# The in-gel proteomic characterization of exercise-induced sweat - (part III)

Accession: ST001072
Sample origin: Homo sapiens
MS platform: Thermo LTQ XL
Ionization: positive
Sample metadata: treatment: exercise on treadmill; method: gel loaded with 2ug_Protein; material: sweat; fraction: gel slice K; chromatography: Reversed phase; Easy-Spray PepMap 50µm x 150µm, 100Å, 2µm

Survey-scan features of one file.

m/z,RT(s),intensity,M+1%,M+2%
802.406,2241,2.8e4,-,-
848.411,2241,2.6e4,-,-
488.248,2241,2.4e4,-,-
1076.483,2249,3.3e4,-,-
388.036,2249,3.0e4,-,-
948.474,2249,9.2e3,-,-
446.118,2249,9.1e3,-,-
907.449,2257,5.7e4,-,-
1069.500,2257,3.6e4,-,-
432.000,2257,1.4e4,-,-
412.014,2257,1.3e4,-,-
962.500,2265,6.4e4,-,-
960.451,2265,5.3e4,-,-
1074.583,2265,5.0e4,-,-
1143.587,2265,4.6e4,-,-
1210.580,2265,4.5e4,-,-
1439.672,2265,3.6e4,-,-
846.472,2265,3.4e4,-,-
1204.240,2265,3.3e4,-,-
961.056,2265,3.0e4,-,-
605.792,2265,2.7e4,-,-
728.101,2265,1.3e4,-,-
924.932,2274,2.1e4,-,-
669.636,2274,1.9e4,-,-
583.379,2281,6.0e4,-,-
1810.209,2281,5.3e4,-,-
668.347,2281,4.5e4,-,-
1810.711,2281,3.9e4,-,-
658.800,2281,2.6e4,-,-
1214.802,2281,2.4e4,-,-
967.860,2281,1.5e4,-,-
968.015,2281,1.0e4,83,-
657.233,2288,6.3e4,29,-
890.892,2288,3.6e4,-,-
984.470,2288,2.6e4,-,-
983.123,2288,2.5e4,120,-
512.195,2288,2.4e4,-,-
1554.617,2288,2.3e4,-,-
1409.072,2288,1.8e4,-,-
837.751,2296,3.8e4,132,-
967.657,2296,1.3e4,-,-
1193.564,2296,7.5e3,-,-
831.682,2304,3.6e4,-,-
834.937,2304,2.2e4,-,-
1010.032,2304,2.1e4,-,-
1073.579,2304,1.1e4,-,-
964.060,2312,5.6e4,60,-
798.371,2312,5.2e4,-,-
768.400,2312,4.9e4,-,-
960.018,2312,3.9e4,-,-
835.187,2312,3.9e4,-,-
963.861,2312,3.3e4,-,-
1069.526,2312,2.5e4,-,-
1203.573,2312,2.4e4,114,-
1204.574,2312,2.3e4,78,-
893.461,2312,2.3e4,-,-
1016.538,2312,2.1e4,87,-
973.513,2312,2.0e4,80,-
688.835,2312,1.6e4,-,-
1205.075,2312,1.3e4,146,-
689.086,2312,8.2e3,-,-
830.394,2321,2.1e4,-,-
867.453,2321,1.6e4,-,-
1133.530,2329,5.3e4,-,-
1134.280,2329,4.3e4,-,-
938.779,2329,9.5e3,-,-
371.314,2338,1.9e4,-,-
987.671,2338,1.8e4,-,-
505.102,2338,9.3e3,-,-
400.983,2338,5.5e3,-,-
912.110,2346,5.4e4,-,-
783.426,2346,2.6e4,-,-
912.779,2346,2.2e4,-,-
988.072,2346,9.9e3,-,-
675.027,2354,1.6e4,-,-
1002.034,2362,6.1e4,74,-
827.435,2362,6.1e4,101,-
1108.918,2362,2.6e4,-,-
1615.705,2362,1.7e4,55,-
1045.564,2362,1.3e4,-,-
974.516,2362,1.1e4,-,-
945.493,2362,9.8e3,-,-
1201.572,2362,8.7e3,-,-
698.344,2362,7.5e3,-,-
1113.589,2370,6.2e4,31,-
1113.923,2370,5.8e4,-,-
779.950,2370,5.5e4,-,-
1065.083,2370,4.4e4,103,-
682.706,2370,3.7e4,80,-
951.027,2370,3.1e4,-,-
605.302,2370,3.1e4,53,-
1209.600,2370,3.0e4,-,-
1114.256,2370,3.0e4,-,-
994.507,2370,2.5e4,-,-
1108.552,2370,2.5e4,-,-
758.413,2370,1.4e4,-,-
834.393,2370,1.3e4,-,-
967.058,2370,9.7e3,-,-
872.179,2370,7.3e3,-,-
1137.285,2379,5.1e4,-,-
1137.033,2379,4.5e4,105,-
1137.785,2379,3.4e4,-,-
1266.488,2379,2.2e4,-,-
836.938,2387,4.9e4,-,-
357.248,2387,3.8e4,-,-
840.439,2395,5.4e4,-,-
840.690,2395,4.6e4,-,-
1260.821,2395,2.9e4,126,-
949.444,2395,1.8e4,-,-
1017.539,2395,1.1e4,-,-
903.969,2395,6.4e3,-,-
417.032,2395,6.1e3,-,-
934.442,2402,6.1e4,-,-
928.461,2402,5.7e4,-,-
889.134,2402,5.6e4,-,-
940.483,2402,5.6e4,-,-
893.423,2402,4.6e4,77,-
939.941,2402,3.8e4,-,-
719.889,2402,2.3e4,-,-
837.186,2402,1.6e4,-,-
829.409,2402,1.2e4,-,-
838.424,2409,2.3e4,-,-
1109.533,2409,1.2e4,-,-
432.884,2409,8.4e3,-,-
827.023,2416,2.5e4,-,-
869.420,2416,2.1e4,-,-
869.673,2416,1.4e4,-,-
849.004,2416,8.6e3,-,-
697.746,2424,8.4e3,-,-
1312.323,2424,5.1e3,-,-
596.956,2432,4.7e4,80,-
722.865,2432,4.7e4,-,-
515.265,2432,3.9e4,68,-
894.428,2432,3.3e4,65,-
1474.390,2432,2.4e4,-,-
783.427,2432,2.3e4,-,-
674.335,2432,1.6e4,-,-
638.841,2432,1.1e4,-,-
590.618,2432,6.3e3,-,-
1002.535,2440,2.5e4,-,-
1133.529,2440,7.7e3,-,-
874.477,2440,7.3e3,-,-
526.260,2440,5.2e3,-,-
1107.628,2440,4.8e3,-,-
1009.042,2448,4.9e4,-,-
1217.534,2448,4.5e4,-,-
870.915,2448,4.0e4,-,-
1113.917,2448,2.6e4,45,-
1001.532,2448,2.3e4,-,-
828.431,2448,2.3e4,-,-
772.942,2448,1.8e4,-,-
1210.578,2448,1.4e4,-,-
1058.574,2448,1.3e4,-,-
894.006,2448,1.1e4,-,-
809.394,2448,1.0e4,-,-
1045.560,2448,8.0e3,-,-
465.280,2448,7.2e3,-,-
732.880,2448,5.9e3,-,-
932.481,2448,5.3e3,-,-
685.086,2448,5.2e3,-,-
836.992,2448,5.1e3,-,-
830.687,2448,4.2e3,-,-
889.432,2457,2.8e4,-,-
798.372,2457,2.4e4,38,-
1114.251,2457,1.9e4,-,-
1114.584,2457,1.6e4,-,-
670.314,2457,1.2e4,-,-
951.528,2457,1.1e4,-,-
780.452,2457,1.0e4,-,-
861.913,2465,4.6e4,75,-
985.946,2465,4.4e4,-,-
709.616,2465,3.7e4,-,-
709.366,2465,3.1e4,106,-
945.487,2465,2.4e4,-,-
897.444,2465,1.1e4,-,-
357.248,2474,2.1e4,-,-
489.053,2482,8.8e3,-,-
994.458,2482,4.1e3,-,-
1000.195,2498,1.0e4,-,-
1473.590,2506,6.1e4,-,-
1761.759,2506,5.9e4,-,-
941.868,2506,5.3e4,-,-
1158.792,2506,4.9e4,-,-
819.286,2506,4.9e4,-,-
1273.124,2506,4.6e4,148,-
1281.454,2506,4.0e4,31,-
1275.129,2506,3.6e4,259,-
888.795,2506,3.3e4,-,-
1283.124,2506,3.2e4,-,-
1565.606,2506,3.1e4,-,-
1285.124,2506,3.1e4,-,-
1277.124,2506,3.0e4,175,-
1615.702,2506,3.0e4,-,-
528.190,2506,2.7e4,-,-
1285.784,2506,2.6e4,-,-
942.620,2506,2.6e4,-,-
1288.448,2506,2.5e4,-,-
1905.209,2506,2.4e4,-,-
1288.780,2506,2.2e4,-,-
1566.103,2506,2.2e4,-,-
1033.214,2506,1.8e4,-,-
1290.451,2506,1.6e4,-,-
942.119,2514,5.6e4,-,-
1265.154,2514,4.5e4,-,-
1245.141,2514,3.9e4,-,-
881.383,2514,3.7e4,-,-
1736.679,2514,3.7e4,197,-
1260.828,2514,2.9e4,244,-
1282.789,2514,2.8e4,-,-
830.429,2514,1.5e4,-,-
1293.437,2514,1.3e4,-,-
831.098,2514,1.2e4,-,-
1287.775,2514,1.0e4,-,-
1102.258,2514,6.3e3,-,-
1265.488,2522,2.7e4,-,-
1265.823,2522,2.6e4,-,-
373.079,2522,6.5e3,-,-
862.919,2538,7.9e3,-,-
578.317,2538,4.9e3,-,-
593.155,2538,3.2e3,-,-
1122.107,2546,4.3e4,68,-
1225.121,2546,2.1e4,173,-
749.075,2546,1.5e4,-,-
1233.114,2546,8.3e3,-,-
767.900,2546,7.7e3,-,-
1838.177,2546,6.9e3,-,-
873.975,2546,5.9e3,-,-
1176.434,2563,1.2e4,156,-
785.375,2571,2.5e4,-,-
1121.524,2571,1.9e4,-,-
416.035,2571,1.0e4,-,-
705.871,2571,7.8e3,-,-
1232.782,2571,6.3e3,-,-
908.784,2571,6.0e3,-,-
999.859,2571,5.4e3,-,-
827.432,2571,4.5e3,-,-
577.124,2579,1.0e4,-,-
1000.526,2579,4.8e3,-,-
651.142,2579,3.9e3,-,-
367.991,2579,3.3e3,-,-
1210.628,2587,1.1e4,-,-
512.196,2587,2.9e3,-,-
682.845,2595,9.8e3,-,-
909.121,2595,9.3e3,-,-
682.344,2603,3.7e4,-,-
1114.109,2603,2.0e4,-,-
874.478,2603,5.2e3,-,-
889.431,2603,4.6e3,-,-
902.263,2619,5.9e4,-,-
902.465,2619,5.1e4,-,-
901.462,2619,4.0e4,-,-
939.493,2619,3.4e4,-,-
905.061,2619,3.2e4,-,-
905.261,2619,3.0e4,-,-
905.462,2619,2.8e4,-,-
905.661,2619,2.4e4,-,-
904.863,2619,2.3e4,-,-
1127.578,2619,1.7e4,-,-
441.990,2619,1.2e4,-,-
1131.570,2619,1.0e4,-,-
372.099,2619,4.1e3,-,-
874.873,2628,3.4e4,-,-
945.491,2628,8.5e3,-,-
1069.524,2628,8.3e3,-,-
907.865,2628,7.5e3,-,-
944.490,2628,7.5e3,155,-
710.116,2628,5.8e3,-,-
372.318,2628,4.4e3,-,-
579.121,2628,4.0e3,-,-
904.663,2636,1.3e4,-,-
418.994,2636,9.3e3,-,-
961.656,2636,6.7e3,-,-
428.890,2636,5.5e3,-,-
939.158,2644,2.0e4,-,-
708.620,2644,8.1e3,-,-
945.821,2644,6.9e3,-,-
801.738,2652,4.6e4,158,-
857.380,2652,1.3e4,-,-
413.264,2652,5.3e3,-,-
1127.829,2661,1.0e4,-,-
797.557,2669,1.6e4,-,-
940.493,2669,1.5e4,-,-
946.488,2669,9.7e3,-,-
960.018,2669,7.2e3,-,-
932.648,2669,7.2e3,134,-
376.898,2669,6.1e3,-,-
589.296,2677,8.8e3,-,-
873.976,2677,6.0e3,-,-
925.481,2685,6.2e4,-,-
930.981,2685,4.8e4,-,-
922.645,2685,2.0e4,87,-
931.483,2685,9.2e3,85,-
973.228,2685,8.7e3,-,-
669.328,2685,7.1e3,-,-
924.479,2693,5.8e4,179,-
1110.581,2693,5.1e4,91,-
1110.832,2693,5.0e4,-,-
1110.374,2693,4.7e4,-,-
1110.176,2693,4.7e4,-,-
1109.975,2693,3.8e4,30,-
1143.092,2693,3.7e4,-,-
878.434,2693,3.4e4,42,-
1142.841,2693,3.3e4,92,-
1109.775,2693,3.3e4,56,-
1109.574,2693,3.1e4,-,-
1390.974,2693,2.6e4,92,-
931.148,2693,2.6e4,-,-
1008.540,2693,2.5e4,128,-
779.949,2693,2.5e4,74,-
931.314,2693,2.5e4,-,-
779.365,2693,2.3e4,-,-
1003.793,2693,2.3e4,-,-
922.479,2693,2.2e4,156,-
1390.721,2693,2.1e4,76,-
925.814,2693,2.1e4,-,-
991.518,2693,1.9e4,-,-
1143.595,2693,1.9e4,-,-
1391.220,2693,1.7e4,95,-
1171.364,2693,1.6e4,-,-
1107.573,2693,1.4e4,-,-
926.149,2693,1.4e4,-,-
1117.575,2693,1.4e4,-,-
795.273,2693,1.4e4,-,-
933.974,2693,1.2e4,-,-
393.296,2693,1.1e4,-,-
1004.041,2693,1.0e4,-,-
945.160,2693,1.0e4,-,-
944.493,2693,7.4e3,-,-
914.673,2693,7.3e3,-,-
709.616,2693,7.2e3,-,-
919.982,2693,5.7e3,149,-
936.815,2693,5.6e3,-,-
1255.148,2693,3.9e3,-,-
905.462,2701,8.5e3,-,-
417.032,2701,7.1e3,-,-
563.072,2701,3.6e3,-,-
891.227,2709,1.9e4,-,-
1117.375,2709,1.6e4,-,-
891.826,2709,1.1e4,-,-
932.480,2709,8.9e3,-,-
960.519,2709,8.3e3,-,-
926.286,2718,6.0e3,-,-
1281.061,2725,5.0e4,-,-
1281.561,2725,3.3e4,-,-
1280.811,2725,2.8e4,-,-
1708.416,2725,2.5e4,-,-
926.687,2725,2.2e4,-,-
927.089,2725,1.9e4,-,-
926.888,2725,1.6e4,-,-
926.488,2725,1.5e4,-,-
1149.087,2725,1.4e4,-,-
945.489,2725,4.3e3,-,-
1067.554,2733,1.2e4,-,-
1114.377,2740,7.3e3,-,-
651.144,2740,2.2e3,-,-
1119.378,2757,9.7e3,-,-
392.992,2757,3.8e3,-,-
1474.899,2766,1.6e4,-,-
1474.563,2766,1.3e4,-,-
361.024,2766,1.2e4,-,-
946.823,2766,1.2e4,89,-
1165.539,2766,1.0e4,-,-
1122.778,2766,8.9e3,-,-
905.262,2766,6.8e3,-,-
824.942,2766,6.6e3,-,-
1482.219,2766,5.8e3,-,-
933.480,2766,5.6e3,-,-
1118.976,2766,5.6e3,-,-
434.881,2766,5.1e3,-,-
628.353,2766,4.5e3,-,-
520.136,2766,4.3e3,-,-
506.102,2766,3.4e3,-,-
946.989,2774,1.9e4,-,-
1119.175,2774,1.5e4,-,-
1474.231,2774,1.4e4,-,-
1122.577,2774,1.4e4,-,-
1044.742,2774,8.0e3,-,-
1067.950,2774,7.7e3,-,-
947.324,2774,6.7e3,-,-
857.630,2774,4.7e3,-,-
1064.352,2782,2.6e4,-,-
1063.951,2782,1.8e4,-,-
1064.153,2782,1.6e4,-,-
1707.414,2791,9.6e3,-,-
961.023,2791,3.4e3,-,-
657.233,2799,5.4e4,27,-
922.483,2799,2.9e4,78,-
369.121,2799,7.3e3,-,-
1038.545,2799,5.7e3,-,-
961.859,2799,2.9e3,-,-
929.981,2807,2.1e4,-,-
352.238,2807,4.5e3,-,-
709.368,2807,4.2e3,-,-
888.229,2815,8.3e3,-,-
888.028,2815,4.9e3,-,-
929.816,2815,4.1e3,-,-
859.808,2823,2.3e4,-,-
860.208,2823,2.0e4,-,-
1064.550,2823,1.9e4,-,-
925.479,2823,1.5e4,-,-
